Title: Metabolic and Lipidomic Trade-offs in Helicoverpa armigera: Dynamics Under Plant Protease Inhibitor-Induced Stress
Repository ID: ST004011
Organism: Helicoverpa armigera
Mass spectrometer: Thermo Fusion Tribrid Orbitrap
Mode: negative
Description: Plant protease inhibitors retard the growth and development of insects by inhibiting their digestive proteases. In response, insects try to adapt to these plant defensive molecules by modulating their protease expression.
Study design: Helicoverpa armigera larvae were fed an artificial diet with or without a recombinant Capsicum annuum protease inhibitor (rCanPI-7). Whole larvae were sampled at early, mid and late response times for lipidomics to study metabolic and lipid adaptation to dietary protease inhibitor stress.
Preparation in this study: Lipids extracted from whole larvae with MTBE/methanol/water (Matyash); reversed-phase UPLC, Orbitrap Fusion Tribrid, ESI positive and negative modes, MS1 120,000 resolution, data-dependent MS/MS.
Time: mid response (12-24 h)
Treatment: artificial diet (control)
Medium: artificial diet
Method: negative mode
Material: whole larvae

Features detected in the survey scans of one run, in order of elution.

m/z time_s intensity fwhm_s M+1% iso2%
570.512 685 4.9e4 14 44 -
1006.524 685 3.0e4 14 51 -
690.509 685 2.7e4 16 42 -
758.502 685 8.6e3 43 - -
851.567 685 8.3e3 18 - -
858.547 687 2.1e4 18 - -
857.536 687 1.2e4 25 - -
868.580 687 9.9e3 9 - -
700.531 688 4.8e4 14 - -
659.439 688 3.3e4 12 54 -
920.489 688 2.3e4 11 - -
774.483 688 2.2e4 11 - -
877.585 688 1.7e4 14 45 -
822.531 688 1.7e4 30 - -
590.493 688 1.2e4 11 - -
764.593 688 1.0e4 14 - -
599.501 690 7.1e4 11 32 -
859.581 690 6.6e4 12 65 -
860.504 690 4.4e4 9 51 -
411.385 690 3.2e4 21 - -
705.557 690 3.0e4 14 41 -
696.489 690 3.0e4 11 46 -
536.506 690 2.9e4 7 - -
840.581 690 2.6e4 14 - -
602.494 690 2.2e4 11 - -
794.603 690 2.1e4 14 - -
871.581 690 2.1e4 16 59 -
762.567 690 1.5e4 12 - -
824.524 690 1.4e4 16 - -
927.567 690 1.3e4 20 - -
664.419 690 1.3e4 14 - -
781.565 690 1.2e4 18 - -
842.468 690 1.1e4 21 - -
660.536 690 1.1e4 12 - -
584.483 690 1.1e4 14 - -
677.525 690 1.1e4 11 - -
409.312 690 8.3e3 48 - -
790.605 692 5.6e4 16 - -
578.517 692 4.5e4 16 26 -
699.547 692 3.3e4 21 55 -
818.533 692 2.8e4 11 61 -
692.510 692 2.7e4 20 27 -
805.599 692 2.4e4 14 - -
607.532 692 2.1e4 23 - -
582.485 692 1.8e4 12 - -
641.512 692 1.5e4 16 - -
644.549 692 1.4e4 16 - -
621.522 692 1.4e4 11 - -
724.493 692 1.2e4 16 - -
676.523 692 1.2e4 12 - -
928.492 692 1.0e4 11 - -
765.549 694 2.0e4 16 - -
730.561 696 3.1e4 20 - -
774.544 696 1.2e4 11 - -
717.555 697 6.5e4 16 42 -
826.504 697 2.7e4 20 - -
533.459 697 2.4e4 18 30 -
872.501 697 2.0e4 18 - -
661.506 697 1.6e4 13 55 -
605.480 699 1.5e4 23 51 -
742.638 699 1.4e4 11 - -
742.493 701 6.0e4 11 52 -
742.473 701 2.9e4 18 56 -
743.469 701 1.5e4 9 - -
742.629 701 1.2e4 7 - -
909.558 703 5.1e4 21 36 15
862.520 703 4.4e4 13 - -
763.553 703 3.0e4 20 - -
882.593 703 2.6e4 13 50 -
827.522 703 1.3e4 16 - -
803.611 703 1.2e4 18 - -
894.490 703 1.2e4 20 - -
1020.542 703 9.0e3 9 - -
667.463 704 4.5e4 9 42 -
1014.492 704 4.3e4 11 43 20
574.499 704 3.9e4 9 42 29
868.488 704 3.3e4 14 49 -
952.553 704 2.8e4 14 39 -
891.598 704 2.6e4 7 42 -
856.536 704 2.4e4 30 - -
904.530 704 2.2e4 14 57 -
736.571 704 2.0e4 20 - -
827.592 704 2.0e4 11 - -
571.499 704 1.9e4 9 - -
977.547 704 1.6e4 14 - -
1082.480 704 1.4e4 9 - -
936.476 704 1.4e4 14 60 -
248.961 704 1.4e4 13 - -
882.550 704 1.1e4 20 - -
384.936 704 1.1e4 13 - -
1006.526 704 1.1e4 13 - -
650.538 704 9.5e3 14 - -
793.538 704 9.2e3 16 - -
763.600 706 4.7e4 11 53 -
614.538 706 4.6e4 13 53 -
616.509 706 4.6e4 13 - -
798.530 706 4.2e4 13 47 -
714.546 706 2.8e4 13 55 -
898.450 706 2.8e4 13 - -
316.948 706 2.5e4 13 - -
